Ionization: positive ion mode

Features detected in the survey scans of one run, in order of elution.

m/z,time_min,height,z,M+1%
178.995,15.63,1.0e1,-,-
109.521,15.63,7.1e0,-,-
662.655,15.64,4.2e1,-,-
644.618,15.64,3.7e1,-,-
498.498,15.64,3.0e1,-,-
631.604,15.64,1.8e1,-,-
138.977,15.64,3.6e1,-,-
656.619,15.64,3.0e1,-,-
530.451,15.64,1.6e1,-,-
634.628,15.65,5.0e1,-,-
579.575,15.65,3.4e1,-,-
577.545,15.65,3.3e1,-,-
452.410,15.65,1.8e1,-,-
454.443,15.65,1.6e1,-,-
698.662,15.65,1.3e1,-,-
105.959,15.65,7.1e0,-,-
551.537,15.66,3.4e1,-,-
581.587,15.66,3.2e1,-,-
546.506,15.66,3.1e1,-,-
142.987,15.66,2.9e1,-,-
621.605,15.66,2.8e1,-,-
677.681,15.66,1.9e1,-,-
655.596,15.66,1.2e1,-,-
588.551,15.67,4.7e1,-,-
630.594,15.67,3.4e1,-,-
690.686,15.67,3.3e1,-,-
561.518,15.67,2.3e1,-,-
541.562,15.67,2.2e1,-,-
700.667,15.67,2.0e1,-,-
507.475,15.67,1.8e1,-,-
244.894,15.67,1.5e1,-,-
585.516,15.67,1.5e1,-,-
113.516,15.67,1.0e1,-,-
285.915,15.67,9.0e0,-,-
399.310,15.68,1.6e1,-,-
170.094,15.68,8.1e0,-,-
498.507,15.69,3.2e1,-,-
482.469,15.69,2.9e1,-,-
633.618,15.69,2.9e1,-,-
521.485,15.69,1.9e1,-,-
671.612,15.69,1.7e1,-,-
371.296,15.69,1.0e1,-,-
407.333,15.69,5.0e1,-,-
563.531,15.69,3.2e1,-,-
605.590,15.69,2.8e1,-,-
528.548,15.69,2.2e1,-,-
643.619,15.69,1.7e1,-,-
102.129,15.69,1.7e1,-,-
508.491,15.70,3.9e1,-,-
534.505,15.70,3.6e1,-,-
101.967,15.70,1.3e1,-,-
517.458,15.70,1.1e1,-,-
628.574,15.71,2.3e1,-,-
504.449,15.71,1.7e1,-,-
533.477,15.71,1.5e1,-,-
636.648,15.72,5.0e1,-,-
602.568,15.72,4.6e1,-,-
560.519,15.72,4.1e1,-,-
537.517,15.72,3.4e1,-,-
593.588,15.72,3.3e1,-,-
623.637,15.72,2.7e1,-,-
313.240,15.72,2.1e1,-,-
682.632,15.72,1.6e1,-,-
612.652,15.72,1.4e1,-,-
548.517,15.73,4.9e1,-,-
702.685,15.73,2.3e1,-,-
509.494,15.73,1.8e1,-,-
494.806,15.73,1.7e1,-,-
504.438,15.73,1.4e1,-,-
481.458,15.73,1.4e1,-,-
456.461,15.73,1.3e1,-,-
624.642,15.74,4.3e1,1,50
652.678,15.74,2.8e1,-,-
663.454,15.74,2.0e1,-,-
632.613,15.74,4.6e1,-,-
565.556,15.74,4.6e1,-,-
633.608,15.74,3.1e1,-,-
584.617,15.74,2.4e1,-,-
627.573,15.74,1.6e1,-,-
105.956,15.74,1.0e1,-,-
145.960,15.75,4.6e1,-,-
223.994,15.75,4.4e1,-,-
579.578,15.75,3.6e1,-,-
586.536,15.75,3.5e1,-,-
635.634,15.75,3.4e1,-,-
572.507,15.75,2.9e1,-,-
763.468,15.75,2.2e1,-,-
680.692,15.75,2.1e1,-,-
514.531,15.75,1.9e1,-,-
113.966,15.75,1.8e1,-,-
588.560,15.76,5.0e1,-,-
638.645,15.76,4.1e1,-,-
541.544,15.76,3.1e1,-,-
101.009,15.76,2.7e1,-,-
509.485,15.76,2.3e1,-,-
533.475,15.76,2.0e1,-,-
577.552,15.77,3.9e1,-,-
664.666,15.77,3.5e1,-,-
165.993,15.77,2.2e1,-,-
626.682,15.77,2.0e1,-,-
927.250,15.77,1.9e1,-,-
547.501,15.77,1.8e1,-,-
646.624,15.78,4.7e1,-,-
145.957,15.78,3.6e1,-,-
537.524,15.78,3.2e1,-,-
532.483,15.78,2.8e1,-,-
631.599,15.78,2.6e1,-,-
313.907,15.78,1.5e1,-,-
671.625,15.78,1.4e1,-,-
616.576,15.79,5.0e1,-,-
676.676,15.79,4.2e1,-,-
674.648,15.79,4.1e1,-,-
142.990,15.79,2.3e1,-,-
500.528,15.79,2.0e1,-,-
574.535,15.80,5.1e1,-,-
567.564,15.80,3.5e1,-,-
644.620,15.80,3.4e1,-,-
581.584,15.80,3.1e1,-,-
484.495,15.80,2.5e1,-,-
678.699,15.80,2.4e1,-,-
585.499,15.80,2.2e1,-,-
443.345,15.80,2.1e1,-,-
640.578,15.80,2.0e1,-,-
559.512,15.80,1.3e1,-,-
548.523,15.80,4.8e1,-,-
146.984,15.80,3.2e1,-,-
623.632,15.80,3.0e1,-,-
645.601,15.80,2.7e1,-,-
407.342,15.80,2.2e1,-,-
516.446,15.80,1.0e1,-,-
650.652,15.81,5.0e1,1,48
593.579,15.81,4.2e1,-,-
621.613,15.81,3.2e1,-,-
506.472,15.81,2.6e1,-,-
570.591,15.81,2.5e1,-,-
685.619,15.81,1.6e1,-,-
544.471,15.81,1.5e1,-,-
549.520,15.82,3.6e1,-,-
591.563,15.82,3.4e1,-,-
597.592,15.82,2.7e1,-,-
357.265,15.82,2.3e1,-,-
380.339,15.82,1.4e1,-,-
493.446,15.82,1.4e1,-,-
586.526,15.83,3.0e1,-,-
561.523,15.83,3.0e1,-,-
245.886,15.83,2.9e1,-,-
453.791,15.83,2.4e1,-,-
928.241,15.83,1.4e1,-,-
582.594,15.84,5.1e1,-,-
141.956,15.84,2.9e1,-,-
666.680,15.84,2.6e1,-,-
639.656,15.84,2.1e1,-,-
136.023,15.84,1.5e1,-,-
546.498,15.85,3.5e1,-,-
628.587,15.85,3.0e1,-,-
498.502,15.85,2.7e1,-,-
494.475,15.85,2.4e1,-,-
573.511,15.85,2.4e1,-,-
544.479,15.85,1.5e1,-,-
653.683,15.85,1.5e1,-,-
517.440,15.85,1.0e1,-,-
522.505,15.85,5.2e1,-,-
526.530,15.85,4.0e1,-,-
658.614,15.85,3.8e1,-,-
546.488,15.85,3.1e1,-,-
663.656,15.85,2.9e1,-,-
492.445,15.85,2.2e1,-,-
102.507,15.85,1.0e1,-,-
101.965,15.85,1.0e1,-,-
624.643,15.86,5.0e1,-,-
223.991,15.86,3.8e1,-,-
645.612,15.86,2.0e1,-,-
539.534,15.87,3.4e1,-,-
650.661,15.88,5.2e1,-,-
534.498,15.88,4.4e1,-,-
609.614,15.88,3.7e1,-,-
676.668,15.88,3.5e1,-,-
470.461,15.88,1.9e1,-,-
559.491,15.88,1.8e1,-,-
542.551,15.89,2.9e1,-,-
541.551,15.89,2.3e1,-,-
706.711,15.89,1.8e1,-,-
513.520,15.89,1.5e1,-,-
171.150,15.89,1.1e1,-,-
393.309,15.89,1.0e1,-,-
521.491,15.90,2.3e1,-,-
453.783,15.90,2.1e1,-,-
632.607,15.91,4.8e1,-,-
633.623,15.91,3.5e1,-,-
482.465,15.91,3.3e1,-,-
656.611,15.91,3.0e1,-,-
514.536,15.91,2.5e1,-,-
165.988,15.91,2.0e1,-,-
545.481,15.91,1.3e1,-,-
565.551,15.92,4.2e1,-,-
581.582,15.92,4.2e1,-,-
644.609,15.92,4.0e1,-,-
676.684,15.92,3.9e1,-,-
532.489,15.92,3.1e1,-,-
509.482,15.92,2.3e1,-,-
928.260,15.92,1.4e1,-,-
670.631,15.93,2.9e1,-,-
495.458,15.93,1.6e1,-,-
481.441,15.93,1.2e1,-,-
719.716,15.93,1.0e1,-,-
341.275,15.93,1.0e1,-,-
579.575,15.94,4.7e1,-,-
553.555,15.94,4.2e1,-,-
586.538,15.94,3.3e1,1,59
145.956,15.94,3.1e1,-,-
617.582,15.94,2.6e1,-,-
472.482,15.94,1.1e1,-,-
247.882,15.94,1.0e1,-,-
603.554,15.95,3.8e1,-,-
441.334,15.95,2.2e1,-,-
102.092,15.95,1.7e1,-,-
486.514,15.95,1.6e1,-,-
496.485,15.96,4.1e1,-,-
520.488,15.96,3.8e1,-,-
186.984,15.96,3.3e1,-,-
600.553,15.96,3.3e1,-,-
663.463,15.96,1.9e1,-,-
102.129,15.96,1.7e1,-,-
507.463,15.96,1.4e1,-,-
574.533,15.96,4.8e1,-,-
621.622,15.96,3.5e1,-,-
716.707,15.96,2.3e1,-,-
619.611,15.97,3.7e1,-,-
600.542,15.97,3.4e1,-,-
587.532,15.97,2.9e1,-,-
523.366,15.97,1.6e1,-,-
110.018,15.97,1.5e1,-,-
113.963,15.97,9.6e0,-,-
569.580,15.98,3.5e1,-,-
688.671,15.98,3.5e1,-,-
661.656,15.98,2.3e1,-,-
629.586,15.98,1.9e1,-,-
115.968,15.98,1.8e1,-,-
928.237,15.98,1.3e1,-,-
529.446,15.98,9.1e0,-,-
632.622,15.99,5.2e1,-,-
644.620,15.99,4.2e1,-,-
614.567,15.99,3.5e1,-,-
575.529,15.99,2.9e1,-,-
645.614,15.99,2.5e1,-,-
624.652,16.00,5.0e1,-,-
546.515,16.00,3.2e1,-,-
663.665,16.00,2.5e1,-,-
571.469,16.00,1.6e1,-,-
548.528,16.01,5.2e1,-,-
551.529,16.01,3.8e1,-,-
690.693,16.01,3.2e1,-,-
583.598,16.01,2.9e1,-,-
671.636,16.01,1.8e1,-,-
504.438,16.01,1.4e1,-,-
577.542,16.02,4.0e1,-,-
652.682,16.02,3.8e1,-,-
141.961,16.02,2.6e1,-,-
656.629,16.02,2.5e1,-,-
615.568,16.02,2.3e1,-,-
521.478,16.02,2.1e1,-,-
694.720,16.02,2.1e1,-,-
487.354,16.02,1.4e1,-,-
243.885,16.02,5.2e1,-,-
646.635,16.02,4.8e1,-,-
512.515,16.02,3.7e1,-,-
182.193,16.02,2.7e1,-,-
558.496,16.02,2.0e1,-,-
494.807,16.02,1.5e1,-,-
707.512,16.02,1.2e1,-,-
596.612,16.03,4.9e1,-,-
539.538,16.03,3.9e1,-,-
533.487,16.03,2.1e1,-,-
514.546,16.03,2.0e1,-,-
715.200,16.03,1.8e1,-,-
528.546,16.03,1.5e1,-,-
540.550,16.04,4.9e1,-,-
524.526,16.04,4.9e1,-,-
662.664,16.04,4.3e1,-,-
593.588,16.04,3.9e1,-,-
572.519,16.04,2.8e1,-,-
293.290,16.04,2.5e1,-,-
670.618,16.04,2.5e1,-,-
665.687,16.04,2.5e1,-,-
664.675,16.05,4.2e1,-,-
560.521,16.05,4.0e1,-,-
674.661,16.05,3.9e1,-,-
672.636,16.05,3.7e1,-,-
586.532,16.05,3.3e1,-,-
367.291,16.05,2.5e1,-,-
500.515,16.05,1.5e1,-,-
470.470,16.05,1.4e1,-,-
273.170,16.05,1.2e1,-,-
635.630,16.06,4.5e1,-,-
642.603,16.06,3.2e1,-,-
569.593,16.06,2.7e1,-,-
142.992,16.06,1.8e1,-,-
456.452,16.06,1.3e1,-,-
928.257,16.06,1.2e1,-,-
522.503,16.07,4.2e1,-,-
525.519,16.07,2.9e1,-,-
136.022,16.07,2.0e1,-,-
629.596,16.07,1.9e1,-,-
407.328,16.07,1.6e1,-,-
565.548,16.07,4.5e1,-,-
567.570,16.07,4.0e1,-,-
537.515,16.07,3.4e1,-,-
391.296,16.07,1.7e1,-,-
702.550,16.07,1.2e1,-,-
742.736,16.07,8.1e0,-,-
624.631,16.08,4.8e1,-,-
660.644,16.08,4.8e1,-,-
630.599,16.08,4.4e1,-,-
551.537,16.08,3.8e1,-,-
635.619,16.08,3.5e1,-,-
688.665,16.08,3.4e1,-,-
603.558,16.08,3.3e1,-,-
628.585,16.08,3.2e1,-,-
657.613,16.08,1.7e1,-,-
454.364,16.08,8.5e0,-,-
553.549,16.09,4.2e1,-,-
690.677,16.09,3.3e1,-,-
313.240,16.09,3.1e1,-,-
103.959,16.09,2.8e1,-,-
707.519,16.09,1.5e1,-,-
138.978,16.09,1.1e1,-,-
588.555,16.10,5.0e1,-,-
579.570,16.10,4.5e1,-,-
614.575,16.10,3.5e1,-,-
384.350,16.10,1.9e1,-,-
101.510,16.10,1.3e1,-,-
574.537,16.11,4.4e1,-,-
508.496,16.11,3.1e1,-,-
573.509,16.11,2.4e1,-,-
100.013,16.11,2.3e1,-,-
643.602,16.11,2.3e1,-,-
413.275,16.11,2.0e1,-,-
510.502,16.12,4.3e1,-,-
512.511,16.12,4.1e1,-,-
223.989,16.12,3.5e1,-,-
482.465,16.12,2.6e1,-,-
927.252,16.12,2.4e1,-,-
284.918,16.12,2.4e1,-,-
102.127,16.13,2.5e1,-,-
217.113,16.13,1.7e1,-,-
619.439,16.13,1.1e1,-,-
501.525,16.13,8.1e0,-,-
637.656,16.13,4.0e1,-,-
537.523,16.13,3.3e1,-,-
614.563,16.13,3.1e1,-,-
556.577,16.13,2.5e1,-,-
165.990,16.13,1.3e1,-,-
548.523,16.14,4.5e1,-,-
644.608,16.14,4.4e1,-,-
570.488,16.14,2.7e1,-,-
380.341,16.14,1.2e1,-,-
524.518,16.15,5.2e1,-,-
646.626,16.15,5.1e1,-,-
647.618,16.15,3.9e1,-,-
690.697,16.15,3.6e1,-,-
549.515,16.15,3.2e1,-,-
542.562,16.15,2.4e1,-,-
694.727,16.15,2.1e1,-,-
929.237,16.15,9.1e0,-,-
111.519,16.16,3.5e1,-,-
633.617,16.16,3.2e1,-,-
678.694,16.16,3.1e1,-,-
651.676,16.16,2.0e1,-,-
391.287,16.16,1.7e1,-,-
273.176,16.16,1.5e1,-,-
101.507,16.16,1.4e1,-,-
182.191,16.17,3.5e1,-,-
520.493,16.17,3.0e1,-,-
528.540,16.17,2.7e1,-,-
498.509,16.17,2.3e1,-,-
103.955,16.17,2.3e1,-,-
531.480,16.17,2.0e1,-,-
613.555,16.17,1.8e1,-,-
424.368,16.17,1.8e1,-,-
660.485,16.17,1.2e1,-,-
648.651,16.18,4.9e1,-,-
357.265,16.18,3.8e1,-,-
692.706,16.18,3.1e1,-,-
558.494,16.18,3.0e1,-,-
675.656,16.18,2.1e1,-,-
654.590,16.18,1.7e1,-,-
664.678,16.18,5.0e1,-,-
509.482,16.18,2.4e1,-,-
453.779,16.18,1.5e1,-,-
458.483,16.18,1.1e1,-,-
630.594,16.19,5.2e1,-,-
617.589,16.19,3.5e1,-,-
560.516,16.19,3.4e1,-,-
704.695,16.19,2.5e1,-,-
310.319,16.19,2.4e1,-,-
124.085,16.19,1.1e1,-,-
624.645,16.20,4.7e1,-,-
586.557,16.20,3.4e1,-,-
547.495,16.20,2.9e1,-,-
641.578,16.20,2.3e1,-,-
